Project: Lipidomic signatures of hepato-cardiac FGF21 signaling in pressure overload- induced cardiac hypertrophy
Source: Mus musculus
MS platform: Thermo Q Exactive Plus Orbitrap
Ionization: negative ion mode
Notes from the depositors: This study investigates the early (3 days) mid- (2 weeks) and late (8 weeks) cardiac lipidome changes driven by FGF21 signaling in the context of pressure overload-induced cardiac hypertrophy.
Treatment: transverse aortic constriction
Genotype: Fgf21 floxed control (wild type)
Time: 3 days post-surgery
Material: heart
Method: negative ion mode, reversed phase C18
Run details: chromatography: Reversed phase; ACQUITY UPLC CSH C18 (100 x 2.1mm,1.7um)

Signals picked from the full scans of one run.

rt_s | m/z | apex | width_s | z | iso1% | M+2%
13 | 220.887 | 1.3e5 | 4 | - | - | -
13 | 222.884 | 9.7e4 | 2 | - | - | -
24 | 200.851 | 1.9e5 | 31 | - | - | -
30 | 192.855 | 2.7e5 | 2 | - | - | -
31 | 219.832 | 2.9e5 | 8 | - | - | -
31 | 277.875 | 1.8e5 | 2 | - | - | -
31 | 297.870 | 1.3e5 | 8 | - | - | -
31 | 163.896 | 1.2e5 | 10 | - | - | -
31 | 221.829 | 8.5e4 | 2 | - | - | -
31 | 279.872 | 6.6e4 | 2 | - | - | -
31 | 220.887 | 2.4e5 | 9 | - | - | -
31 | 165.018 | 9.1e4 | 9 | - | - | -
33 | 403.003 | 1.3e5 | 10 | - | - | -
33 | 221.004 | 9.1e4 | 10 | - | - | -
35 | 221.025 | 3.0e5 | 10 | - | - | -
35 | 171.065 | 2.9e5 | 6 | - | - | -
35 | 239.129 | 2.1e5 | 6 | - | - | -
35 | 231.009 | 1.5e5 | 10 | - | - | -
35 | 185.081 | 1.2e5 | 11 | - | - | -
35 | 454.927 | 1.1e5 | 6 | - | - | -
35 | 201.112 | 9.8e4 | 11 | - | - | -
35 | 515.018 | 8.0e4 | 11 | - | - | -
35 | 417.018 | 7.9e4 | 12 | - | - | -
35 | 181.086 | 6.6e4 | 11 | - | - | -
37 | 206.972 | 2.6e5 | 12 | - | - | -
37 | 306.910 | 2.5e5 | 14 | - | - | -
37 | 156.894 | 2.5e5 | 8 | - | - | -
37 | 161.934 | 2.2e5 | 6 | - | - | -
37 | 178.977 | 2.1e5 | 17 | - | - | -
37 | 171.946 | 1.8e5 | 8 | - | - | -
37 | 242.176 | 1.5e5 | 10 | - | - | -
37 | 263.917 | 1.5e5 | 10 | - | - | -
37 | 187.082 | 8.8e4 | 6 | - | - | -
37 | 187.941 | 7.9e4 | 8 | - | - | -
37 | 201.957 | 6.6e4 | 6 | - | - | -
39 | 160.891 | 3.2e5 | 6 | - | - | -
39 | 173.925 | 3.1e5 | 17 | - | - | -
39 | 159.893 | 2.7e5 | 13 | - | - | -
39 | 204.939 | 1.7e5 | 17 | - | - | -
39 | 500.920 | 1.7e5 | 8 | - | - | -
39 | 164.894 | 1.5e5 | 17 | - | - | -
39 | 190.887 | 1.3e5 | 24 | - | - | -
39 | 501.921 | 1.3e5 | 9 | - | - | -
39 | 202.939 | 1.2e5 | 16 | - | - | -
39 | 421.886 | 1.2e5 | 21 | - | - | -
39 | 420.890 | 1.1e5 | 7 | - | - | -
39 | 307.902 | 9.6e4 | 8 | - | - | -
39 | 198.941 | 8.9e4 | 35 | - | - | -
39 | 216.853 | 8.4e4 | 8 | - | - | -
39 | 200.939 | 6.6e4 | 10 | - | - | -
41 | 201.940 | 1.0e5 | 15 | - | - | -
41 | 502.917 | 8.3e4 | 6 | - | - | -
41 | 206.942 | 6.4e4 | 9 | - | - | -
42 | 287.904 | 3.0e5 | 37 | 1 | 21 | -
42 | 229.861 | 1.7e5 | 36 | - | - | -
42 | 161.893 | 1.6e5 | 14 | - | - | -
42 | 158.892 | 1.5e5 | 17 | - | - | -
42 | 188.887 | 8.1e4 | 16 | - | - | -
42 | 187.888 | 7.9e4 | 17 | - | - | -
42 | 203.940 | 6.5e4 | 17 | - | - | -
42 | 199.864 | 1.4e5 | 18 | - | - | -
42 | 241.181 | 1.2e5 | 6 | - | - | -
42 | 253.145 | 9.2e4 | 8 | - | - | -
42 | 422.887 | 6.6e4 | 15 | - | - | -
43 | 214.050 | 1.5e5 | 5 | - | - | -
44 | 407.157 | 2.5e5 | 5 | 1 | 31 | 11
44 | 409.096 | 9.8e4 | 5 | - | - | -
44 | 456.297 | 9.6e4 | 5 | - | - | -
44 | 223.170 | 7.8e4 | 6 | - | - | -
45 | 265.148 | 2.2e5 | 6 | - | - | -
45 | 376.099 | 1.2e5 | 5 | - | - | -
45 | 392.094 | 7.7e4 | 4 | - | - | -
45 | 309.166 | 7.1e4 | 6 | - | - | -
46 | 202.858 | 1.0e5 | 18 | - | - | -
46 | 241.144 | 8.0e4 | 10 | - | - | -
46 | 373.143 | 7.2e4 | 4 | - | - | -
46 | 239.067 | 2.0e5 | 7 | 1 | 17 | -
46 | 243.196 | 1.9e5 | 6 | 1 | 20 | -
47 | 199.169 | 1.2e5 | 5 | - | - | -
47 | 213.149 | 6.4e4 | 5 | - | - | -
47 | 432.297 | 1.1e5 | 6 | - | - | -
48 | 194.081 | 2.8e5 | 4 | - | - | -
48 | 311.164 | 2.1e5 | 6 | 1 | 18 | 31
48 | 161.912 | 1.3e5 | 20 | - | - | -
48 | 202.862 | 1.2e5 | 19 | - | - | -
48 | 414.287 | 8.6e4 | 6 | - | - | -
49 | 225.185 | 2.6e5 | 6 | 1 | 15 | -
49 | 197.856 | 9.4e4 | 19 | - | - | -
49 | 300.784 | 9.2e4 | 9 | - | - | -
49 | 277.875 | 1.2e5 | 15 | 1 | 24 | 37
50 | 256.906 | 2.9e5 | 19 | - | - | -
50 | 269.213 | 2.6e5 | 6 | 1 | 17 | -
50 | 234.820 | 1.4e5 | 8 | - | - | -
50 | 388.156 | 7.8e4 | 6 | - | - | -
51 | 458.313 | 2.2e5 | 7 | 1 | 23 | -
51 | 586.316 | 2.7e5 | 7 | 1 | 40 | -
51 | 440.302 | 1.2e5 | 6 | 1 | 23 | -
51 | 239.165 | 1.1e5 | 5 | - | - | -
51 | 299.777 | 7.8e4 | 8 | - | - | -
51 | 417.876 | 7.7e4 | 9 | - | - | -
52 | 251.202 | 2.1e5 | 6 | 1 | 16 | -
52 | 219.832 | 2.0e5 | 15 | - | - | -
52 | 267.197 | 1.1e5 | 7 | - | - | -
52 | 157.900 | 8.4e4 | 17 | - | - | -
53 | 484.328 | 2.9e5 | 6 | 1 | 29 | -
53 | 295.228 | 2.9e5 | 7 | 1 | 20 | -
53 | 293.180 | 6.9e4 | 6 | - | - | -
54 | 562.316 | 1.9e5 | 8 | 1 | 31 | -
54 | 216.845 | 1.1e5 | 21 | - | - | -
54 | 401.881 | 1.9e5 | 11 | 1 | 38 | -
54 | 325.181 | 1.5e5 | 8 | - | - | -
54 | 190.993 | 7.4e4 | 15 | - | - | -
55 | 233.154 | 2.1e5 | 7 | - | - | -
55 | 726.311 | 1.3e5 | 7 | 1 | 56 | -
55 | 324.898 | 1.3e5 | 29 | - | - | -
55 | 483.312 | 1.0e5 | 7 | 1 | 46 | -
55 | 760.262 | 7.8e4 | 5 | - | - | -
56 | 227.201 | 2.7e5 | 7 | 1 | 14 | -
56 | 512.300 | 2.2e5 | 6 | 1 | 24 | -
56 | 552.310 | 1.7e5 | 6 | 1 | 34 | -
57 | 297.879 | 1.7e5 | 17 | - | - | -
57 | 761.260 | 9.7e4 | 6 | - | - | -
57 | 673.208 | 8.9e4 | 7 | - | - | -
57 | 230.988 | 7.8e4 | 5 | - | - | -
58 | 416.302 | 1.3e5 | 7 | - | - | -
58 | 271.228 | 2.6e5 | 7 | - | - | -
58 | 640.326 | 1.5e5 | 7 | 1 | 40 | -
59 | 460.329 | 2.7e5 | 7 | 1 | 30 | -
59 | 245.004 | 8.6e4 | 8 | - | - | -
59 | 254.221 | 8.3e4 | 8 | - | - | -
60 | 442.318 | 3.0e5 | 7 | - | - | -
60 | 241.181 | 1.9e5 | 6 | - | - | -
60 | 235.000 | 9.8e4 | 39 | - | - | -
60 | 515.015 | 8.3e4 | 28 | - | - | -
60 | 504.301 | 7.5e4 | 8 | - | - | -
60 | 230.988 | 7.4e4 | 5 | - | - | -
60 | 615.350 | 1.4e5 | 8 | - | - | -
60 | 176.997 | 1.0e5 | 39 | - | - | -
60 | 556.326 | 9.9e4 | 6 | - | - | -
60 | 528.310 | 6.8e4 | 6 | - | - | -
61 | 267.197 | 1.1e5 | 5 | - | - | -
61 | 1083.665 | 9.5e4 | 5 | 1 | 48 | -
61 | 503.016 | 6.6e4 | 16 | - | - | -
62 | 504.310 | 2.6e5 | 9 | 1 | 29 | -
62 | 713.260 | 1.9e5 | 7 | 1 | 29 | -
62 | 678.311 | 1.8e5 | 8 | 1 | 40 | -
62 | 332.827 | 1.5e5 | 21 | - | - | -
62 | 650.283 | 1.0e5 | 5 | - | - | -
62 | 188.092 | 1.0e5 | 10 | - | - | -
62 | 388.253 | 9.1e4 | 5 | - | - | -
62 | 303.233 | 8.8e4 | 6 | - | - | -
62 | 443.321 | 8.3e4 | 6 | - | - | -
63 | 488.305 | 9.2e4 | 6 | - | - | -
63 | 319.228 | 8.8e4 | 3 | - | - | -
63 | 256.955 | 8.5e4 | 63 | - | - | -
63 | 519.027 | 7.9e4 | 12 | - | - | -
63 | 297.237 | 7.7e4 | 6 | - | - | -
63 | 569.024 | 6.4e4 | 6 | - | - | -
63 | 526.295 | 1.7e5 | 10 | 1 | 38 | -
63 | 423.332 | 9.1e4 | 8 | - | - | -
64 | 340.204 | 1.2e5 | 9 | - | - | -
64 | 712.262 | 1.2e5 | 8 | - | - | -
64 | 301.956 | 9.8e4 | 17 | - | - | -
64 | 514.320 | 9.7e4 | 9 | - | - | -
64 | 287.013 | 8.3e4 | 13 | - | - | -
64 | 509.288 | 8.3e4 | 7 | - | - | -
64 | 528.274 | 7.2e4 | 7 | - | - | -
64 | 322.798 | 6.6e4 | 26 | - | - | -
65 | 526.315 | 2.8e5 | 7 | 1 | 28 | -
65 | 592.353 | 7.2e4 | 9 | - | - | -
66 | 250.145 | 1.7e5 | 6 | - | - | -
67 | 417.877 | 6.4e4 | 7 | - | - | -
67 | 243.196 | 1.1e5 | 4 | - | - | -
68 | 349.817 | 6.6e4 | 21 | - | - | -
68 | 552.332 | 1.2e5 | 8 | 1 | 29 | -
68 | 249.150 | 6.5e4 | 6 | - | - | -
69 | 202.856 | 3.1e5 | 9 | - | - | -
69 | 256.906 | 2.0e5 | 8 | - | - | -
69 | 183.855 | 6.8e4 | 16 | - | - | -
70 | 401.881 | 2.2e5 | 9 | 1 | 33 | -
70 | 199.864 | 7.2e4 | 8 | - | - | -
71 | 464.270 | 2.4e5 | 7 | - | - | -
71 | 359.846 | 1.0e5 | 21 | - | - | -
72 | 314.861 | 1.1e5 | 14 | - | - | -
72 | 349.014 | 7.7e4 | 20 | - | - | -
73 | 343.853 | 1.1e5 | 17 | - | - | -
73 | 274.996 | 8.3e4 | 16 | - | - | -
73 | 437.023 | 7.9e4 | 15 | - | - | -
73 | 187.106 | 7.8e4 | 277 | - | - | -
73 | 298.996 | 7.8e4 | 91 | - | - | -
73 | 188.997 | 1.9e5 | 39 | - | - | -
73 | 351.009 | 1.3e5 | 14 | - | - | -
73 | 152.996 | 1.3e5 | 18 | - | - | -
73 | 209.004 | 1.3e5 | 38 | - | - | -
73 | 273.017 | 1.2e5 | 13 | - | - | -
73 | 959.612 | 1.1e5 | 4 | - | - | -
73 | 189.007 | 1.0e5 | 48 | - | - | -
73 | 353.025 | 1.0e5 | 22 | - | - | -
73 | 383.015 | 1.0e5 | 9 | - | - | -
73 | 230.988 | 8.0e4 | 6 | - | - | -
73 | 691.263 | 7.8e4 | 5 | - | - | -
73 | 333.019 | 7.8e4 | 25 | - | - | -
73 | 613.208 | 6.9e4 | 7 | - | - | -
73 | 693.038 | 6.6e4 | 16 | - | - | -
73 | 269.022 | 6.5e4 | 20 | - | - | -
73 | 527.015 | 6.3e4 | 19 | - | - | -
74 | 481.303 | 1.0e5 | 8 | - | - | -
74 | 192.988 | 9.0e4 | 18 | - | - | -
74 | 450.359 | 8.7e4 | 9 | - | - | -
74 | 483.009 | 8.5e4 | 18 | - | - | -
74 | 487.021 | 8.1e4 | 19 | - | - | -
74 | 447.028 | 7.9e4 | 15 | - | - | -
74 | 527.035 | 7.6e4 | 8 | - | - | -
74 | 463.023 | 7.1e4 | 21 | - | - | -
74 | 195.006 | 6.9e4 | 8 | - | - | -
74 | 365.025 | 6.6e4 | 11 | - | - | -
74 | 460.284 | 6.5e4 | 5 | - | - | -
74 | 515.052 | 6.5e4 | 18 | - | - | -
75 | 321.220 | 2.1e5 | 10 | 1 | 16 | -
75 | 241.010 | 1.5e5 | 18 | - | - | -
75 | 643.254 | 1.3e5 | 5 | - | - | -
75 | 670.289 | 1.2e5 | 7 | - | - | -
75 | 337.030 | 1.0e5 | 17 | - | - | -
75 | 212.997 | 1.0e5 | 11 | - | - | -
75 | 186.998 | 9.5e4 | 18 | - | - | -
75 | 791.186 | 9.3e4 | 8 | - | - | -
75 | 1063.686 | 8.7e4 | 5 | - | - | -
75 | 469.030 | 7.5e4 | 15 | - | - | -
75 | 612.261 | 7.5e4 | 5 | - | - | -
75 | 423.008 | 7.4e4 | 18 | - | - | -
75 | 757.234 | 7.3e4 | 7 | - | - | -
75 | 540.742 | 7.2e4 | 6 | - | - | -
75 | 541.031 | 7.1e4 | 11 | - | - | -
75 | 473.005 | 6.9e4 | 15 | - | - | -
75 | 449.024 | 6.8e4 | 11 | - | - | -
75 | 551.034 | 6.8e4 | 9 | - | - | -
75 | 249.016 | 6.7e4 | 22 | - | - | -
75 | 401.043 | 6.6e4 | 13 | - | - | -
75 | 204.989 | 6.4e4 | 33 | - | - | -
76 | 530.303 | 2.3e5 | 6 | 1 | 27 | 28
76 | 608.319 | 1.9e5 | 8 | 1 | 40 | -
76 | 355.020 | 1.5e5 | 14 | - | - | -
76 | 405.017 | 1.1e5 | 8 | - | - | -
76 | 262.995 | 1.1e5 | 6 | - | - | -
76 | 221.004 | 9.7e4 | 10 | - | - | -
76 | 340.860 | 9.7e4 | 11 | - | - | -
76 | 369.000 | 8.9e4 | 10 | - | - | -
76 | 305.023 | 8.6e4 | 13 | - | - | -
76 | 307.002 | 8.5e4 | 11 | - | - | -
76 | 419.033 | 8.4e4 | 20 | - | - | -
76 | 289.011 | 8.4e4 | 7 | - | - | -
76 | 398.328 | 6.8e4 | 5 | - | - | -
76 | 171.006 | 6.7e4 | 19 | - | - | -
76 | 185.002 | 6.7e4 | 23 | - | - | -
76 | 301.239 | 6.5e4 | 5 | - | - | -
76 | 154.991 | 6.4e4 | 23 | - | - | -
76 | 489.038 | 6.3e4 | 8 | - | - | -
76 | 269.212 | 1.8e5 | 6 | - | - | -
76 | 259.001 | 1.6e5 | 18 | - | - | -
76 | 792.184 | 1.4e5 | 8 | 1 | 31 | -
76 | 624.352 | 1.1e5 | 12 | - | - | -
76 | 557.321 | 1.0e5 | 8 | - | - | -
76 | 569.355 | 9.6e4 | 10 | - | - | -
76 | 415.022 | 9.2e4 | 17 | - | - | -
76 | 264.161 | 8.6e4 | 10 | - | - | -
76 | 939.667 | 8.6e4 | 5 | - | - | -
76 | 403.022 | 8.4e4 | 11 | - | - | -
76 | 267.006 | 8.3e4 | 20 | - | - | -
76 | 301.012 | 8.1e4 | 18 | - | - | -
76 | 445.012 | 8.1e4 | 15 | - | - | -
76 | 451.039 | 8.0e4 | 14 | - | - | -
76 | 215.013 | 7.7e4 | 13 | - | - | -
76 | 347.014 | 7.2e4 | 21 | - | - | -
76 | 539.035 | 6.8e4 | 15 | - | - | -
76 | 535.022 | 6.4e4 | 18 | - | - | -
77 | 947.611 | 1.2e5 | 3 | - | - | -
77 | 256.236 | 1.1e5 | 7 | - | - | -
77 | 373.011 | 1.1e5 | 17 | - | - | -
77 | 369.036 | 8.8e4 | 14 | - | - | -
77 | 231.008 | 8.5e4 | 13 | - | - | -
77 | 276.992 | 8.4e4 | 9 | - | - | -
77 | 501.037 | 8.3e4 | 11 | - | - | -
77 | 543.046 | 8.0e4 | 13 | - | - | -
77 | 533.043 | 7.4e4 | 16 | - | - | -
77 | 429.037 | 7.3e4 | 12 | - | - | -
77 | 173.002 | 7.1e4 | 13 | - | - | -
77 | 479.034 | 6.7e4 | 17 | - | - | -
77 | 399.010 | 6.6e4 | 24 | - | - | -
77 | 174.998 | 6.6e4 | 12 | - | - | -
77 | 577.032 | 6.5e4 | 15 | - | - | -
77 | 217.009 | 6.4e4 | 13 | - | - | -
78 | 506.325 | 2.4e5 | 8 | 1 | 25 | -
78 | 188.092 | 1.7e5 | 8 | - | - | -
78 | 291.007 | 1.4e5 | 17 | - | - | -
78 | 323.014 | 1.2e5 | 18 | - | - | -
78 | 433.012 | 1.0e5 | 11 | - | - | -
78 | 257.005 | 9.6e4 | 11 | - | - | -
78 | 315.008 | 8.6e4 | 13 | - | - | -
78 | 162.998 | 8.4e4 | 20 | - | - | -
78 | 392.839 | 8.2e4 | 11 | - | - | -
78 | 400.344 | 8.0e4 | 8 | - | - | -
78 | 391.002 | 7.6e4 | 22 | - | - | -
78 | 180.991 | 7.5e4 | 19 | - | - | -
78 | 224.998 | 6.6e4 | 34 | - | - | -
78 | 286.996 | 6.5e4 | 11 | - | - | -
78 | 581.044 | 6.4e4 | 10 | - | - | -
79 | 680.325 | 1.0e5 | 11 | - | - | -
79 | 488.360 | 8.7e4 | 6 | - | - | -
79 | 197.002 | 8.7e4 | 20 | - | - | -
79 | 431.016 | 8.0e4 | 11 | - | - | -
79 | 965.682 | 7.7e4 | 3 | - | - | -
79 | 453.018 | 6.6e4 | 17 | - | - | -
79 | 543.010 | 6.5e4 | 14 | - | - | -
79 | 605.044 | 6.4e4 | 13 | - | - | -
79 | 170.986 | 1.6e5 | 37 | - | - | -
79 | 295.228 | 1.2e5 | 5 | - | - | -
79 | 561.037 | 8.0e4 | 12 | - | - | -
79 | 289.012 | 7.9e4 | 11 | - | - | -
79 | 187.977 | 7.4e4 | 10 | - | - | -
79 | 223.019 | 7.3e4 | 16 | - | - | -
79 | 252.991 | 7.2e4 | 17 | - | - | -
79 | 545.025 | 6.5e4 | 33 | - | - | -
80 | 387.027 | 1.1e5 | 14 | - | - | -
80 | 194.988 | 1.1e5 | 16 | - | - | -
80 | 424.344 | 1.0e5 | 7 | - | - | -
80 | 714.278 | 8.5e4 | 11 | - | - | -
80 | 299.259 | 7.2e4 | 10 | - | - | -
80 | 509.024 | 6.7e4 | 10 | - | - | -
80 | 715.276 | 1.4e5 | 8 | 1 | 35 | -
80 | 390.269 | 1.1e5 | 6 | 1 | 36 | -
81 | 332.827 | 1.7e5 | 12 | - | - | -
81 | 426.360 | 1.3e5 | 6 | - | - | -
81 | 327.255 | 1.3e5 | 7 | - | - | -
81 | 454.285 | 7.7e4 | 6 | - | - | -
81 | 230.988 | 7.4e4 | 9 | - | - | -
81 | 301.956 | 6.6e4 | 8 | - | - | -
82 | 212.997 | 7.6e4 | 4 | - | - | -
82 | 619.278 | 7.1e4 | 8 | - | - | -
82 | 592.363 | 2.2e5 | 12 | 1 | 36 | -
82 | 584.358 | 2.1e5 | 8 | 1 | 35 | -
82 | 381.196 | 1.0e5 | 5 | - | - | -
82 | 183.855 | 7.2e4 | 20 | - | - | -
82 | 322.798 | 6.4e4 | 24 | - | - | -
83 | 358.848 | 7.4e4 | 10 | - | - | -
83 | 229.861 | 1.1e5 | 28 | - | - | -
83 | 514.376 | 8.4e4 | 6 | - | - | -
83 | 795.275 | 6.5e4 | 7 | - | - | -
84 | 215.845 | 3.1e5 | 27 | - | - | -
84 | 287.904 | 2.1e5 | 38 | - | - | -
84 | 216.845 | 7.6e4 | 36 | - | - | -
85 | 349.817 | 6.9e4 | 26 | - | - | -
85 | 245.004 | 6.8e4 | 26 | - | - | -
86 | 524.336 | 2.6e5 | 7 | 1 | 33 | -
86 | 230.988 | 6.3e4 | 6 | - | - | -
87 | 401.881 | 2.2e5 | 23 | 1 | 34 | -
87 | 450.360 | 1.7e5 | 7 | 1 | 31 | -
87 | 219.832 | 1.4e5 | 24 | - | - | -
87 | 277.875 | 7.8e4 | 25 | - | - | -
88 | 684.410 | 8.1e4 | 7 | - | - | -
89 | 199.864 | 8.1e4 | 20 | - | - | -
93 | 161.912 | 1.2e5 | 23 | - | - | -
93 | 466.294 | 8.6e4 | 7 | - | - | -
94 | 256.906 | 2.0e5 | 23 | - | - | -
94 | 220.887 | 1.2e5 | 4 | - | - | -
94 | 222.884 | 9.5e4 | 4 | - | - | -
94 | 552.368 | 8.4e4 | 8 | 1 | 27 | -
95 | 202.856 | 3.2e5 | 22 | - | - | -
96 | 202.862 | 7.9e4 | 21 | - | - | -
96 | 300.785 | 7.7e4 | 17 | - | - | -
97 | 197.856 | 9.4e4 | 21 | - | - | -
98 | 260.899 | 1.0e5 | 21 | - | - | -
98 | 401.143 | 7.2e4 | 6 | - | - | -
100 | 234.820 | 7.6e4 | 13 | - | - | -
100 | 202.858 | 6.5e4 | 21 | - | - | -
101 | 242.906 | 8.2e4 | 22 | - | - | -
101 | 200.851 | 1.7e5 | 21 | - | - | -
102 | 417.876 | 9.3e4 | 21 | - | - | -
104 | 297.244 | 1.1e5 | 7 | - | - | -
104 | 212.997 | 7.2e4 | 20 | - | - | -
105 | 479.034 | 7.5e4 | 25 | - | - | -
105 | 485.025 | 7.1e4 | 8 | - | - | -
105 | 463.023 | 6.7e4 | 29 | - | - | -
105 | 379.003 | 6.6e4 | 12 | - | - | -
105 | 573.037 | 6.4e4 | 12 | - | - | -
106 | 226.994 | 1.5e5 | 25 | - | - | -
106 | 267.006 | 1.0e5 | 23 | - | - | -
106 | 392.838 | 9.0e4 | 10 | - | - | -
106 | 698.321 | 8.3e4 | 6 | - | - | -
106 | 406.146 | 8.3e4 | 6 | - | - | -
106 | 307.907 | 6.7e4 | 19 | - | - | -
106 | 197.002 | 8.9e4 | 9 | - | - | -
106 | 447.028 | 8.1e4 | 23 | - | - | -
106 | 671.286 | 7.9e4 | 6 | - | - | -
106 | 401.006 | 7.8e4 | 27 | - | - | -
106 | 585.352 | 6.7e4 | 8 | - | - | -
107 | 259.001 | 1.6e5 | 24 | - | - | -
107 | 558.334 | 1.6e5 | 8 | - | - | -
107 | 314.861 | 1.2e5 | 10 | - | - | -
107 | 511.040 | 7.6e4 | 24 | - | - | -
107 | 367.004 | 7.5e4 | 8 | - | - | -
